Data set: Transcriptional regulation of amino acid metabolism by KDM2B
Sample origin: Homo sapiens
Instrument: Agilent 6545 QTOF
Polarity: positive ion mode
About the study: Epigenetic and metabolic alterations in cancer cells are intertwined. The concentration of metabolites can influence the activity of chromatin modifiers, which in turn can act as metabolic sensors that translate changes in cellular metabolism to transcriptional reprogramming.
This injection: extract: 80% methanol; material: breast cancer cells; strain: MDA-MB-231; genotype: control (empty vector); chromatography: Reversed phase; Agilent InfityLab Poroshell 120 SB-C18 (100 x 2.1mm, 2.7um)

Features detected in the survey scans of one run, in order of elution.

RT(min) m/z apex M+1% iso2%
1.07 181.0943 3.7e5 - -
1.07 293.1506 3.3e5 - -
1.07 259.0637 3.0e5 - -
1.09 218.1857 8.3e5 - -
1.09 236.0709 2.8e5 - -
1.10 84.0813 1.5e6 - -
1.10 193.1307 1.4e6 14 -
1.10 251.1596 1.1e6 - -
1.10 263.1454 6.5e5 - -
1.10 582.2719 6.4e5 - -
1.10 160.1806 5.3e5 - -
1.10 138.0524 4.0e5 - -
1.11 304.8259 9.5e5 - -
1.11 124.9374 9.2e5 - -
1.11 182.9018 6.5e5 - -
1.11 246.8670 6.2e5 - -
1.11 166.9339 5.3e5 - -
1.11 144.9523 4.9e5 - -
1.12 524.7071 1.5e6 - -
1.12 482.7423 1.2e6 - -
1.12 202.9035 1.0e6 - -
1.12 598.6610 9.8e5 - -
1.12 656.6212 7.3e5 - -
1.12 169.9855 7.2e5 - -
1.12 714.5779 4.3e5 - -
1.17 570.6389 5.7e5 - -
1.17 620.5459 3.8e5 - -
1.17 592.6046 3.6e5 - -
1.17 462.6438 3.6e5 - -
1.17 170.8539 2.9e5 - -
1.17 704.5276 2.8e5 - -
1.17 230.8098 2.7e5 - -
1.18 446.6692 1.7e6 - -
1.18 560.6360 1.5e6 - -
1.18 472.6935 1.4e6 - -
1.18 156.8773 1.4e6 - -
1.18 614.6014 1.4e6 - -
1.18 298.8177 1.4e6 - -
1.18 466.7482 1.4e6 - -
1.18 406.7921 1.3e6 - -
1.18 506.6252 1.3e6 - -
1.18 356.7754 1.3e6 - -
1.18 354.7786 1.3e6 - -
1.18 618.5967 1.2e6 - -
1.18 234.8932 1.2e6 - -
1.18 186.9114 1.2e6 - -
1.18 474.6906 1.2e6 - -
1.18 530.6518 1.1e6 - -
1.18 512.6814 1.1e6 - -
1.18 504.6275 1.1e6 - -
1.18 412.7376 1.0e6 - -
1.18 554.6449 1.0e6 - -
1.18 674.5570 9.8e5 - -
1.18 114.8928 9.7e5 - -
1.18 632.5933 9.6e5 - -
1.18 630.5947 8.9e5 - -
1.18 522.7103 8.5e5 - -
1.18 106.9507 8.4e5 - -
1.18 532.6484 8.4e5 - -
1.18 470.6967 8.1e5 - -
1.18 308.2176 8.0e5 - -
1.18 562.5861 7.9e5 - -
1.18 790.4720 7.7e5 - -
1.18 792.4690 7.5e5 - -
1.18 734.5121 7.3e5 - -
1.18 590.6075 7.2e5 - -
1.18 666.5244 6.9e5 - -
1.18 690.5526 6.8e5 - -
1.18 672.5587 6.8e5 - -
1.18 588.6102 6.7e5 - -
1.18 416.7318 6.5e5 - -
1.18 648.5681 6.4e5 - -
1.18 580.6692 5.9e5 - -
1.18 732.5141 5.9e5 - -
1.18 288.7682 5.9e5 - -
1.18 640.6253 5.7e5 - -
1.18 634.5896 5.6e5 - -
1.18 692.5501 5.5e5 - -
1.18 544.6163 5.5e5 - -
1.18 100.9171 5.3e5 - -
1.18 251.1595 5.0e5 - -
1.18 612.6042 4.7e5 - -
1.18 358.7732 4.5e5 - -
1.18 540.6812 4.5e5 - -
1.18 786.4340 4.5e5 - -
1.18 706.5255 4.3e5 - -
1.18 646.5715 4.3e5 - -
1.18 346.7263 4.3e5 - -
1.18 404.6857 4.2e5 - -
1.18 304.8255 4.2e5 - -
1.18 736.5093 4.1e5 - -
1.18 286.7706 3.9e5 - -
1.18 678.5499 3.8e5 - -
1.18 246.8667 3.4e5 - -
1.18 650.5634 3.4e5 - -
1.18 476.6878 3.4e5 - -
1.18 204.9223 3.3e5 - -
1.18 764.4817 2.9e5 - -
1.18 806.4454 2.8e5 - -
1.18 854.4703 2.5e5 - -
1.18 228.8124 2.4e5 - -
1.18 722.4862 2.2e5 - -
1.18 96.0433 2.0e5 - -
1.19 550.6068 1.5e6 - -
1.19 306.9566 1.5e6 - -
1.19 338.0500 1.4e6 - -
1.19 574.6348 1.3e6 - -
1.19 572.6375 1.3e6 - -
1.19 296.0655 1.3e6 - -
1.19 486.6562 1.2e6 - -
1.19 414.7349 1.1e6 - -
1.19 564.5848 1.0e6 - -
1.19 364.9158 9.4e5 - -
1.19 366.9126 8.5e5 - -
1.19 271.0391 7.3e5 - -
1.19 225.0338 7.2e5 - -
1.19 197.1006 7.1e5 - -
1.19 302.8288 6.9e5 - -
1.19 316.9854 6.5e5 - -
1.19 563.7554 6.1e5 - -
1.19 328.9973 6.0e5 - -
1.19 424.8703 5.7e5 - -
1.19 401.9131 5.3e5 - -
1.19 528.6545 5.1e5 - -
1.19 441.2965 5.1e5 - -
1.19 245.2329 4.3e5 - -
1.19 463.8111 3.9e5 - -
1.19 115.0366 3.9e5 - -
1.19 668.5199 3.8e5 - -
1.19 98.0215 3.6e5 - -
1.19 621.7119 3.6e5 - -
1.19 301.9686 3.0e5 - -
1.19 708.5216 2.9e5 - -
1.19 519.8266 2.8e5 - -
1.19 670.5630 2.7e5 - -
1.19 748.5110 2.7e5 - -
1.19 848.4325 2.6e5 - -
1.19 864.4238 2.3e5 - -
1.20 606.5686 1.7e6 - -
1.20 266.0104 1.7e6 - -
1.20 389.8782 1.6e6 - -
1.20 387.8817 1.6e6 - -
1.20 378.7759 1.5e6 - -
1.20 447.8372 1.4e6 - -
1.20 608.5657 1.3e6 - -
1.20 780.4452 1.2e6 - -
1.20 782.4403 1.1e6 - -
1.20 604.5696 1.1e6 - -
1.20 445.8395 1.1e6 - -
1.20 308.9538 1.1e6 - -
1.20 784.4364 1.0e6 - -
1.20 505.7960 9.0e5 - -
1.20 124.0368 8.6e5 - -
1.20 664.5260 7.4e5 - -
1.20 798.4133 7.3e5 - -
1.20 155.0425 7.0e5 - -
1.20 422.8735 6.6e5 - -
1.20 403.9090 6.4e5 - -
1.20 381.9268 6.4e5 - -
1.20 345.8967 6.3e5 - -
1.20 842.4417 5.7e5 - -
1.20 844.4407 5.5e5 - -
1.20 565.7506 5.4e5 - -
1.20 800.4138 5.2e5 - -
1.20 503.7987 4.7e5 - -
1.20 343.8612 4.6e5 - -
1.20 662.5293 4.5e5 - -
1.20 340.0474 4.4e5 - -
1.20 405.8515 4.0e5 - -
1.20 337.9044 3.8e5 - -
1.20 846.4363 3.2e5 - -
1.20 486.8714 3.0e5 - -
1.20 840.4452 2.7e5 - -
1.21 376.9272 1.5e6 - -
1.21 378.9248 1.3e6 39 -
1.21 205.0676 1.3e6 - -
1.21 151.0474 1.2e6 - -
1.21 449.8810 1.2e6 - -
1.21 399.1435 1.0e6 - -
1.21 287.9384 9.8e5 - -
1.21 494.8425 8.9e5 - -
1.21 368.9571 8.2e5 - -
1.21 250.9954 8.1e5 - -
1.21 189.1339 7.4e5 - -
1.21 451.8778 7.2e5 - -
1.21 229.9797 6.5e5 - -
1.21 509.8368 6.5e5 - -
1.21 246.1805 4.9e5 - -
1.21 177.0241 3.5e5 - -
1.21 238.0444 3.2e5 - -
1.21 441.9301 3.2e5 - -
1.21 276.9843 2.8e5 - -
1.21 223.9843 2.8e5 - -
1.21 396.0081 2.7e5 - -
1.22 342.8465 1.7e6 - -
1.22 289.0165 1.5e6 - -
1.22 322.8615 1.4e6 - -
1.22 134.0444 1.3e6 - -
1.22 284.8882 1.2e6 - -
1.22 283.9874 9.1e5 - -
1.22 393.9198 8.5e5 - -
1.22 438.9277 7.3e5 - -
1.22 524.9820 7.3e5 - -
1.22 178.0083 6.7e5 - -
1.22 108.0115 6.3e5 - -
1.22 380.8195 6.3e5 - -
1.22 430.9571 5.1e5 - -
1.22 347.9946 4.9e5 - -
1.22 569.8410 4.5e5 - -
1.22 341.9465 4.5e5 - -
1.22 407.8973 4.4e5 - -
1.22 383.9719 4.2e5 - -
1.22 405.0220 4.1e5 - -
1.22 216.0624 3.8e5 - -
1.22 556.8417 3.7e5 - -
1.22 517.0306 3.5e5 - -
1.22 382.0559 2.9e5 - -
1.22 582.9385 2.7e5 - -
1.22 322.1100 2.6e5 - -
1.22 571.8368 2.5e5 - -
1.22 394.0684 2.5e5 - -
1.22 297.9665 2.4e5 - -
1.22 460.9096 2.3e5 - -
1.22 527.8558 2.1e5 - -
1.23 372.0863 1.6e6 - -
1.23 304.0310 1.4e6 - -
1.23 361.0578 1.2e6 - -
1.23 339.0771 1.2e6 - -
1.23 511.8817 9.9e5 - -
1.23 503.0000 9.3e5 - -
1.23 349.9377 8.5e5 - -
1.23 336.8384 6.5e5 - -
1.23 408.9755 6.1e5 - -
1.23 445.9714 5.6e5 - -
1.23 94.0654 4.9e5 - -
1.23 166.0528 4.6e5 - -
1.23 252.1070 4.5e5 - -
1.23 400.0502 4.1e5 - -
1.23 349.1208 3.8e5 - -
1.23 377.0323 2.1e5 - -
1.23 399.0147 1.7e5 - -
1.24 186.0159 1.7e6 - -
1.24 360.8821 1.6e6 - -
1.24 85.0288 1.5e6 - -
1.24 551.9009 1.4e6 - -
1.24 87.0444 1.1e6 - -
1.24 327.9557 1.1e6 - -
1.24 100.9885 1.1e6 - -
1.24 442.9697 1.0e6 - -
1.24 112.9998 1.0e6 - -
1.24 573.8814 9.8e5 - -
1.24 529.9179 9.7e5 - -
1.24 86.0604 9.5e5 - -
1.24 338.9010 9.5e5 - -
1.24 305.9747 8.9e5 - -
1.24 420.9870 8.8e5 - -
1.24 139.0861 8.2e5 - -
1.24 398.8392 7.6e5 - -
1.24 481.0168 7.4e5 - -
1.24 254.1492 7.2e5 - -
1.24 459.0359 6.8e5 - -
1.24 437.0541 6.6e5 - -
1.24 671.8573 6.4e5 - -
1.24 440.8238 6.4e5 - -
1.24 649.8777 6.0e5 - -
1.24 317.0949 5.6e5 - -
1.24 440.9250 5.5e5 - -
1.24 97.0287 5.5e5 - -
1.24 485.9548 5.5e5 - -
1.24 469.8967 5.3e5 - -
1.24 600.7996 5.1e5 - -
1.24 627.8953 5.0e5 - -
1.24 557.0122 4.9e5 - -
1.24 600.9763 4.9e5 - -
1.24 316.1109 4.7e5 - -
1.24 447.9153 4.7e5 - -
1.24 386.9926 4.5e5 - -
1.24 562.9280 4.3e5 - -
1.24 279.0464 4.0e5 - -
1.24 631.8386 3.8e5 - -
1.24 693.8413 3.7e5 - -
1.24 176.1024 3.6e5 - -
1.24 375.0892 3.5e5 - -
1.24 378.0679 3.5e5 - -
1.24 514.0274 3.5e5 - -
1.24 423.9898 3.3e5 - -
1.24 500.9279 3.1e5 - -
1.24 589.8552 2.8e5 - -
1.24 565.9304 2.6e5 - -
1.24 495.0491 2.6e5 - -
1.24 742.9153 2.5e5 - -
1.24 191.1458 2.4e5 - -
1.24 396.9430 2.3e5 - -
1.24 715.8211 2.2e5 - -
1.24 492.0456 2.2e5 - -
1.24 451.0696 2.1e5 - -
1.24 571.9853 2.1e5 - -
1.24 109.0285 2.1e5 - -
1.24 620.8863 2.0e5 - -
1.24 543.9488 2.0e5 - -
1.24 747.8531 1.9e5 - -
1.24 791.8160 1.8e5 - -
1.24 498.0263 1.8e5 - -
1.24 420.8203 1.7e5 - -
1.24 633.8367 1.7e5 - -
1.24 503.9277 1.7e5 - -
1.25 180.0863 1.4e6 - -
1.25 136.0478 1.2e6 - -
1.25 331.1102 1.1e6 - -
1.25 480.8417 1.0e6 - -
1.25 301.0289 1.0e6 - -
1.25 502.8236 8.7e5 - -
1.25 404.8461 8.0e5 - -
1.25 186.9998 5.9e5 - -
1.25 458.8591 4.9e5 - -
1.25 622.7824 4.8e5 - -
1.25 271.0530 4.6e5 - -
1.25 540.9465 3.5e5 - -
1.25 216.8800 3.2e5 - -
1.25 500.7788 2.9e5 - -
1.25 91.0392 2.4e5 - -
1.25 300.8618 2.4e5 - -
1.25 244.8955 2.4e5 - -
1.25 174.8954 2.1e5 - -
1.25 188.0347 1.7e5 - -
1.27 245.1346 1.1e6 - -
1.27 282.1174 9.1e5 17 -
1.27 181.0327 4.3e5 - -
1.27 83.0608 1.8e5 - -
1.27 291.1180 1.8e5 - -
1.27 134.9816 1.7e5 - -
1.28 208.9817 8.1e5 - -
1.28 229.1287 7.1e5 - -
1.28 173.1646 6.5e5 - -
1.28 389.1783 4.0e5 - -
1.28 172.1521 3.3e5 - -
1.28 233.0625 2.4e5 - -
1.28 442.8208 2.2e5 - -
1.28 582.7637 1.6e5 - -
1.29 354.0761 8.0e5 - -
1.29 235.0915 7.2e5 - -
1.29 292.1017 5.0e5 - -
1.29 315.1414 4.3e5 - -
1.29 404.0245 4.1e5 - -
1.29 452.0534 3.9e5 - -
1.29 750.0281 3.1e5 - -
1.29 558.7371 2.8e5 - -
1.29 332.7966 2.8e5 - -
1.29 462.8047 2.7e5 - -
1.29 474.0345 2.6e5 - -
1.29 580.7188 2.1e5 - -
1.29 520.7638 2.0e5 - -
1.29 891.9662 1.7e5 - -
1.29 207.0582 1.6e5 - -
1.29 516.7234 1.6e5 - -
1.30 196.8646 1.6e6 - -
1.30 115.0367 1.4e6 - -
1.30 257.0739 4.6e5 - -
1.30 227.0631 3.8e5 - -
1.30 396.7639 3.4e5 - -
1.30 362.9845 3.0e5 - -
1.30 252.9453 1.7e5 - -
1.31 222.0965 6.5e5 - -
1.31 312.7817 6.1e5 - -
1.31 426.0066 5.7e5 - -
1.31 212.9530 5.6e5 - -
1.31 302.0370 3.8e5 - -
1.31 173.0415 3.0e5 - -
1.31 430.6957 2.7e5 - -
1.31 454.7223 2.5e5 - -
1.31 432.6935 2.3e5 - -
1.31 390.7552 2.1e5 - -
1.31 450.7114 1.8e5 - -
1.31 234.9351 1.7e5 - -
1.31 469.9698 1.7e5 - -
1.32 447.9880 3.8e5 - -
1.32 98.0602 3.7e5 - -
1.32 196.0729 3.5e5 - -
1.32 412.0349 2.2e5 - -
1.32 315.9696 2.0e5 - -
1.32 255.9660 1.8e5 - -
1.32 514.6774 1.8e5 - -
1.32 304.9444 1.6e5 - -
1.33 144.0652 1.1e6 - -
1.33 209.0584 1.1e6 - -
1.33 223.0119 1.0e6 - -
1.33 337.1591 9.9e5 14 -
1.33 208.8901 6.8e5 - -
1.33 141.0654 5.8e5 - -
1.33 342.9700 4.1e5 - -
1.33 320.9881 4.1e5 - -
1.33 277.0884 4.1e5 - -
1.33 280.9704 3.9e5 - -
1.33 167.0311 3.6e5 - -
1.33 260.0523 3.3e5 - -
1.33 364.0368 2.7e5 - -
1.33 253.9692 2.1e5 - -
1.33 275.9511 2.0e5 - -
1.33 217.9925 2.0e5 - -
1.33 282.9671 1.9e5 - -
